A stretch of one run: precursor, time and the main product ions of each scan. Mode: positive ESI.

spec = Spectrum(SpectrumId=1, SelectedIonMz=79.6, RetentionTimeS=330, peakList=[(47.8,130),(49.8,122),(60.7,40),(61.8,115),(62.8,85),(63.7,76),(64.7,1000),(79.6,359)])

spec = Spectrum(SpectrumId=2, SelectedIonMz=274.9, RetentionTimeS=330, peakList=[(55.8,61),(65.7,190),(70.7,1000),(84.6,85),(84.6,560),(86.6,242),(91.5,624),(107.4,107),(110.4,105),(119.3,221),(120.3,67),(129.3,249),(136.2,481),(187.0,95)])

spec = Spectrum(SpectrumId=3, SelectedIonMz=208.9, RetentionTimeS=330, peakList=[(56.8,105),(68.7,47),(70.7,1000),(84.6,586),(84.6,46),(110.4,53),(125.3,67),(181.0,614),(208.9,119)])

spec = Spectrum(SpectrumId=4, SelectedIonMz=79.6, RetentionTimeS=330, peakList=[(47.8,177),(49.8,103),(61.8,114),(62.8,53),(63.7,52),(64.7,1000),(66.2,48),(79.6,56),(79.6,430)])

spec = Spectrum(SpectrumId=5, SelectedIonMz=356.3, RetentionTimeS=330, peakList=[(70.7,1000),(84.6,259),(84.6,158),(86.6,319),(87.6,57),(102.4,140),(129.3,84),(130.2,81),(141.2,64),(148.1,95),(157.1,121),(181.0,342),(208.9,171),(215.9,75)])

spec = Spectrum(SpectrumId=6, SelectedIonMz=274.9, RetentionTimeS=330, peakList=[(56.8,51),(65.7,75),(70.7,1000),(72.7,80),(83.6,63),(84.6,65),(84.6,421),(86.6,309),(91.5,534),(110.4,132),(119.3,256),(129.3,278),(136.2,477),(187.0,117)])

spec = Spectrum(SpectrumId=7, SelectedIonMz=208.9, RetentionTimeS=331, peakList=[(70.7,1000),(71.7,52),(84.6,425),(110.4,60),(125.3,130),(181.0,590),(208.9,67),(208.9,58)])

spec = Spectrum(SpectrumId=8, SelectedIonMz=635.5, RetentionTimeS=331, peakList=[(70.7,800),(84.6,106),(84.6,401),(129.3,448),(130.2,80),(130.3,75),(166.0,130),(181.0,95),(194.9,73),(198.9,180),(262.9,1000),(263.9,158),(316.1,172),(635.5,559)])

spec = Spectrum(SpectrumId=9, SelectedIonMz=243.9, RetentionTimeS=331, peakList=[(55.8,135),(69.7,218),(70.7,1000),(72.7,468),(84.6,190),(84.6,725),(85.6,179),(86.6,594),(120.3,165),(125.3,232),(129.3,335),(153.1,211),(181.0,645),(209.9,126)])

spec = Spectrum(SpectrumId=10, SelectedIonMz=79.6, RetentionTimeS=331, peakList=[(47.8,51),(49.8,82),(61.8,114),(62.8,95),(64.7,1000),(73.6,41),(79.6,505)])

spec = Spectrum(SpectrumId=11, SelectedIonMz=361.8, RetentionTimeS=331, peakList=[(56.8,410),(70.7,370),(82.6,124),(84.6,281),(84.6,624),(86.6,1000),(102.4,316),(110.4,232),(127.3,137),(129.3,195),(130.3,118),(138.2,294),(147.2,301),(155.1,209)])

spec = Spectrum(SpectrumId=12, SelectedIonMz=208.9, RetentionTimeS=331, peakList=[(70.7,1000),(71.7,110),(84.6,410),(84.6,47),(86.6,62),(120.3,43),(125.3,106),(181.0,446),(182.0,76),(208.9,55),(208.9,72)])

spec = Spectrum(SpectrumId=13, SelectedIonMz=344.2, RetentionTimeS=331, peakList=[(55.8,121),(70.7,516),(72.7,945),(84.6,151),(86.6,61),(102.4,235),(116.3,1000),(117.3,46),(200.9,464),(226.9,284),(228.9,118),(229.9,142)])

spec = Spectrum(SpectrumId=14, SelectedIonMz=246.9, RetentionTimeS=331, peakList=[(56.8,67),(61.8,73),(70.7,272),(70.7,280),(74.7,487),(84.6,68),(86.6,1000),(88.5,53),(104.4,296),(116.3,391),(132.3,222),(155.1,92),(184.0,47),(200.9,117)])

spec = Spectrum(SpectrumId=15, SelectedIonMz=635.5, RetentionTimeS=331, peakList=[(56.8,60),(70.7,607),(84.6,147),(84.6,318),(129.3,356),(166.0,278),(198.9,110),(262.9,1000),(263.9,130),(316.1,58),(351.3,65),(374.4,90),(467.5,69),(635.5,554)])

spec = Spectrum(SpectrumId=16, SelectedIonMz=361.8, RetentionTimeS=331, peakList=[(56.8,397),(70.7,212),(72.7,206),(74.7,193),(84.6,428),(84.6,745),(86.6,1000),(110.4,389),(127.3,429),(129.3,201),(130.3,207),(138.2,295),(147.2,296),(212.9,212)])

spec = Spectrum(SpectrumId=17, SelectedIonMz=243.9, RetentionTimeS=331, peakList=[(70.7,1000),(72.7,186),(84.6,321),(84.6,770),(86.6,277),(100.5,128),(110.4,130),(120.3,128),(125.3,152),(128.3,178),(129.3,218),(147.2,263),(181.0,445),(210.9,132)])

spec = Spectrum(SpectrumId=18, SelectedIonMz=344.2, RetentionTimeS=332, peakList=[(55.8,53),(70.7,207),(72.7,565),(84.6,86),(86.6,47),(102.4,143),(116.3,1000),(117.3,50),(200.9,595),(226.9,229),(228.9,218),(229.9,98)])

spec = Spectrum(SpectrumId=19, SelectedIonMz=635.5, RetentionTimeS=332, peakList=[(70.7,493),(84.6,132),(84.6,383),(102.4,77),(129.3,470),(130.2,108),(152.1,104),(166.0,242),(198.9,145),(262.9,1000),(263.9,107),(570.2,61),(617.1,62),(635.5,605)])

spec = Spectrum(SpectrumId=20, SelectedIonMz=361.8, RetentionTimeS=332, peakList=[(56.8,230),(70.7,172),(84.6,293),(84.6,482),(86.6,1000),(110.4,298),(127.3,202),(129.3,245),(130.3,135),(138.2,285),(147.2,163),(155.1,168),(196.9,171),(212.9,142)])

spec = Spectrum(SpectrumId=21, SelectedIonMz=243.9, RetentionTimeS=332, peakList=[(70.7,928),(72.7,327),(84.6,208),(84.6,1000),(86.6,514),(98.5,96),(107.9,128),(116.3,96),(120.3,169),(125.3,161),(129.3,529),(147.2,154),(181.0,258),(196.9,123)])

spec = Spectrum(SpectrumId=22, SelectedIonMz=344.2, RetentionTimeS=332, peakList=[(70.7,174),(72.7,618),(84.6,92),(102.4,120),(116.3,1000),(117.3,41),(200.9,496),(201.9,55),(226.9,166),(228.9,165)])

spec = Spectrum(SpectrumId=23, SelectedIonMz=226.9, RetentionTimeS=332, peakList=[(70.7,1000),(71.7,57),(84.6,379),(86.6,83),(181.0,370),(182.0,40),(208.9,245)])

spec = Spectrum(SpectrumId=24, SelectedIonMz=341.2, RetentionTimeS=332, peakList=[(70.7,1000),(71.7,59),(84.6,48),(84.6,311),(98.5,66),(110.4,60),(116.3,76),(129.3,59),(147.2,64),(225.9,85),(229.9,113),(243.9,375),(244.9,83),(341.2,79)])

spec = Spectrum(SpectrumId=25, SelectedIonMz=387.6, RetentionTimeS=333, peakList=[(70.7,522),(72.7,141),(74.7,72),(173.0,70),(173.0,288),(187.0,1000),(188.0,83)])

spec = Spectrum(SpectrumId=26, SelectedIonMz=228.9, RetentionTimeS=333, peakList=[(70.7,1000),(71.7,222),(72.7,202),(74.7,99),(84.6,148),(84.6,123),(85.6,87),(86.6,481),(116.3,104),(129.3,119),(130.3,86),(147.2,104),(182.0,151),(209.9,149)])

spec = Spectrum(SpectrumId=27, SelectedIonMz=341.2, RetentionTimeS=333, peakList=[(56.8,73),(60.8,71),(70.7,1000),(84.6,221),(86.6,120),(98.5,105),(110.4,84),(129.3,133),(147.2,165),(155.1,63),(166.0,63),(229.9,212),(243.9,481),(341.2,95)])

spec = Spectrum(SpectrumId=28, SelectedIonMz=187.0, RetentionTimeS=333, peakList=[(56.7,40),(70.7,218),(77.6,58),(86.6,49),(89.5,44),(90.5,45),(90.5,52),(105.4,64),(110.4,143),(116.3,131),(120.3,88),(142.2,41),(159.1,45),(186.9,1000)])

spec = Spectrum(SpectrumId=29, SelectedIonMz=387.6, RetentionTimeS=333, peakList=[(70.7,564),(72.7,126),(74.7,72),(128.3,41),(173.0,86),(173.0,275),(186.0,50),(187.0,1000),(188.0,73)])

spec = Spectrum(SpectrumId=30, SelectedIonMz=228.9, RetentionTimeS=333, peakList=[(56.8,67),(69.7,90),(70.7,1000),(71.7,196),(72.7,136),(84.6,151),(84.6,153),(86.6,420),(116.3,138),(129.3,100),(141.2,82),(182.0,84),(209.9,98),(225.9,65)])

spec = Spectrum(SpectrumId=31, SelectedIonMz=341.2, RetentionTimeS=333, peakList=[(70.7,1000),(84.6,139),(84.6,116),(86.6,70),(98.5,87),(126.3,119),(129.3,73),(130.3,75),(133.2,68),(147.2,198),(156.1,116),(229.9,108),(243.9,285),(341.2,91)])

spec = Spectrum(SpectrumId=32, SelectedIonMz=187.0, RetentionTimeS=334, peakList=[(68.7,72),(70.7,117),(77.6,96),(89.5,124),(91.5,77),(102.4,86),(104.4,92),(110.4,137),(115.3,79),(116.3,76),(128.3,72),(129.2,83),(136.2,76),(186.9,1000)])

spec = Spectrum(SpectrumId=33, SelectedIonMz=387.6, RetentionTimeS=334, peakList=[(70.7,616),(72.7,149),(74.7,91),(173.0,90),(173.0,333),(187.0,1000),(188.0,70),(200.9,42)])

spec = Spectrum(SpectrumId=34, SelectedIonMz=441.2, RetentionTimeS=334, peakList=[(70.7,929),(72.7,54),(84.6,78),(112.4,54),(130.2,125),(136.2,47),(147.1,200),(169.1,176),(196.9,61),(226.9,65),(243.9,1000),(244.9,90)])

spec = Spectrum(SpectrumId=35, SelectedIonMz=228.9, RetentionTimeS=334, peakList=[(69.7,47),(70.7,1000),(71.7,81),(72.7,111),(84.6,78),(86.6,163),(110.4,51),(113.3,54),(116.3,79),(129.3,73),(141.2,61),(169.0,61)])

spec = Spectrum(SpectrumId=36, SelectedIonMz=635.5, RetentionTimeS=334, peakList=[(70.7,744),(74.7,59),(84.6,139),(84.6,425),(102.4,109),(129.3,435),(130.2,72),(130.3,60),(166.0,193),(187.0,54),(198.9,112),(262.9,1000),(263.9,127),(635.5,610)])

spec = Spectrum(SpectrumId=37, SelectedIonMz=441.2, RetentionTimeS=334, peakList=[(70.7,806),(84.6,47),(130.2,112),(147.1,191),(169.1,125),(196.9,64),(226.9,49),(243.9,1000),(244.9,110)])

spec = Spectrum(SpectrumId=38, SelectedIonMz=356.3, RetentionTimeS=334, peakList=[(70.7,1000),(72.7,70),(84.6,636),(84.6,260),(86.6,73),(102.4,92),(129.3,169),(130.2,115),(130.3,65),(141.2,70),(148.1,200),(181.0,487),(182.0,104),(208.9,245)])

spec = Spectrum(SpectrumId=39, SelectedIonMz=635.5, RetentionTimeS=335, peakList=[(70.7,520),(84.6,85),(84.6,257),(102.4,61),(129.3,439),(166.0,178),(198.9,187),(239.9,63),(262.9,1000),(263.9,140),(374.4,62),(570.2,93),(617.1,57),(635.5,835)])

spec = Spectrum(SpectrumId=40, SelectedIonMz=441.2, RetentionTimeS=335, peakList=[(70.7,654),(84.6,41),(130.2,67),(147.1,206),(169.1,174),(196.9,61),(226.9,53),(243.9,1000),(244.9,87)])

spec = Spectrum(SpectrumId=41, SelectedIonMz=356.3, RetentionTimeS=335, peakList=[(70.7,1000),(84.6,545),(84.6,98),(102.4,137),(129.3,104),(130.2,106),(141.2,52),(148.1,102),(173.0,48),(181.0,645),(182.0,63),(208.9,270),(210.9,72),(244.9,81)])

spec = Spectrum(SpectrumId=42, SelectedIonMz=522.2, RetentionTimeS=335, peakList=[(60.8,101),(70.7,1000),(84.6,457),(86.6,89),(101.5,185),(129.3,63),(130.2,209),(132.1,72),(155.1,84),(184.9,83),(199.9,66),(216.9,811),(217.9,167),(234.8,67)])

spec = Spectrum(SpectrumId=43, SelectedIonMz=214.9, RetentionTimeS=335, peakList=[(56.8,341),(57.8,140),(58.8,177),(70.7,291),(74.7,249),(84.6,247),(86.6,1000),(112.4,153),(113.4,168),(126.3,167),(141.2,443),(141.2,360),(169.1,734),(170.1,186)])

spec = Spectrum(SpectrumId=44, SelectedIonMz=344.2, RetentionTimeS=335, peakList=[(55.8,46),(70.7,161),(72.7,705),(84.6,90),(102.4,161),(116.3,1000),(117.3,47),(200.9,541),(201.9,53),(226.9,188),(228.9,204)])

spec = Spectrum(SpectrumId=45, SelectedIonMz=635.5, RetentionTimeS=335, peakList=[(70.7,910),(84.6,113),(84.6,478),(102.4,90),(129.3,544),(130.2,91),(139.2,62),(166.0,228),(172.0,68),(198.9,159),(262.9,1000),(263.9,97),(374.4,65),(635.5,879)])

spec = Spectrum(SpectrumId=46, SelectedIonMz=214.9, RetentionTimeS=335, peakList=[(56.8,430),(58.8,197),(70.7,273),(74.7,242),(84.6,125),(84.6,254),(86.6,1000),(113.4,197),(114.4,184),(141.2,292),(141.2,273),(169.1,636),(170.1,136),(197.0,134)])

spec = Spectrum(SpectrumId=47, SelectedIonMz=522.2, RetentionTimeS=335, peakList=[(60.8,99),(70.7,1000),(76.6,84),(83.6,80),(84.6,368),(101.5,167),(130.2,153),(155.1,73),(176.9,83),(184.9,103),(198.9,78),(199.9,89),(216.9,889),(230.8,124)])

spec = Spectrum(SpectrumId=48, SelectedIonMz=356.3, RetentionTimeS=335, peakList=[(56.8,57),(70.7,1000),(84.6,596),(84.6,90),(86.6,74),(102.4,138),(129.3,71),(130.2,118),(147.2,63),(148.1,169),(181.0,572),(208.9,160),(210.9,84),(244.9,57)])

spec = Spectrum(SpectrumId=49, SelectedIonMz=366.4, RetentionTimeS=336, peakList=[(70.7,1000),(84.6,59),(86.6,42),(91.5,214),(110.4,133),(119.3,91),(129.3,47),(136.2,510),(137.2,51),(156.1,50),(202.9,964),(203.9,92),(232.9,72),(260.9,43)])

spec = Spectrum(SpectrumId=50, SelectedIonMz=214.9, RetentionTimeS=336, peakList=[(56.8,302),(58.8,170),(69.7,269),(70.7,309),(72.7,206),(74.7,138),(84.6,328),(86.6,1000),(129.3,227),(141.2,269),(141.2,254),(152.1,161),(169.1,929),(196.9,151)])

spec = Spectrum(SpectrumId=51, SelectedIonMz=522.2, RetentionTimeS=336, peakList=[(60.8,68),(70.7,868),(74.7,62),(84.6,329),(101.5,198),(112.4,68),(130.2,194),(148.1,66),(152.1,67),(155.1,76),(176.9,123),(216.9,1000),(217.9,96),(230.8,184)])

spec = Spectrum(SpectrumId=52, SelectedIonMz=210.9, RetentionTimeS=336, peakList=[(57.8,100),(67.7,123),(70.7,479),(84.6,110),(84.6,192),(98.5,105),(103.4,146),(108.4,123),(110.4,205),(113.3,200),(113.4,559),(125.3,118),(141.2,1000),(183.0,121)])

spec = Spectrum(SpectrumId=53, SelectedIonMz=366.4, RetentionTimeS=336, peakList=[(70.7,1000),(91.5,143),(110.4,44),(119.3,79),(136.2,327),(202.9,721),(203.9,75),(232.9,69)])

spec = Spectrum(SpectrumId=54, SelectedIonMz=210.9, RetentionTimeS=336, peakList=[(70.7,241),(72.7,172),(83.6,166),(84.6,269),(85.6,396),(86.6,180),(110.4,144),(113.3,335),(113.4,917),(117.3,158),(120.3,199),(141.2,1000),(183.0,161),(210.9,172)])

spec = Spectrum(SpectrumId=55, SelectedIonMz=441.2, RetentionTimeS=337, peakList=[(70.7,368),(147.1,128),(169.1,122),(196.9,69),(243.9,1000),(244.9,81)])

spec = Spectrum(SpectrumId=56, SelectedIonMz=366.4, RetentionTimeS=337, peakList=[(70.7,1000),(71.7,44),(91.5,250),(119.3,94),(136.2,459),(202.9,927),(203.9,93),(232.9,68)])

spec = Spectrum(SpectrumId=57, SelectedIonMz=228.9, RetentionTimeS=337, peakList=[(70.7,1000),(86.6,147),(141.2,102),(169.0,54),(210.9,57)])

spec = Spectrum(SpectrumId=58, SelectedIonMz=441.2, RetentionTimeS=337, peakList=[(70.7,859),(71.7,44),(130.2,76),(147.1,244),(169.1,203),(196.9,75),(226.9,44),(243.9,1000),(244.9,92)])

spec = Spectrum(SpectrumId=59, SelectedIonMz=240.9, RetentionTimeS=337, peakList=[(56.8,293),(69.7,357),(70.7,372),(82.6,785),(83.6,359),(83.6,178),(84.6,297),(84.6,949),(85.6,207),(86.6,523),(95.5,265),(110.4,1000),(113.4,224),(152.2,188)])

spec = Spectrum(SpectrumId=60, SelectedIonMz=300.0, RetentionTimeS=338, peakList=[(70.7,1000),(72.7,112),(84.6,55),(84.6,97),(86.6,237),(110.4,42),(118.3,40),(119.3,42),(136.2,181),(183.0,209),(184.0,41)])

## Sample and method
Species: Pseudomonas aeruginosa
Mass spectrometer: timsTOF Pro
Study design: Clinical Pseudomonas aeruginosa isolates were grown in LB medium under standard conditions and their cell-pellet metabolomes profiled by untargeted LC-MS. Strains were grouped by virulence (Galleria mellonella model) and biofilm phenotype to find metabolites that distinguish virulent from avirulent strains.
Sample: time: grown to OD600 about 2; strain: isolate MHH16050; medium: LB medium; material: bacterial cell pellet; extract: methanol; method: reversed-phase C18 LC-MS, ESI positive, timsTOF Pro
Title: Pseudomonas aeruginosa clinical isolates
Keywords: Pseudomonas aeruginosa
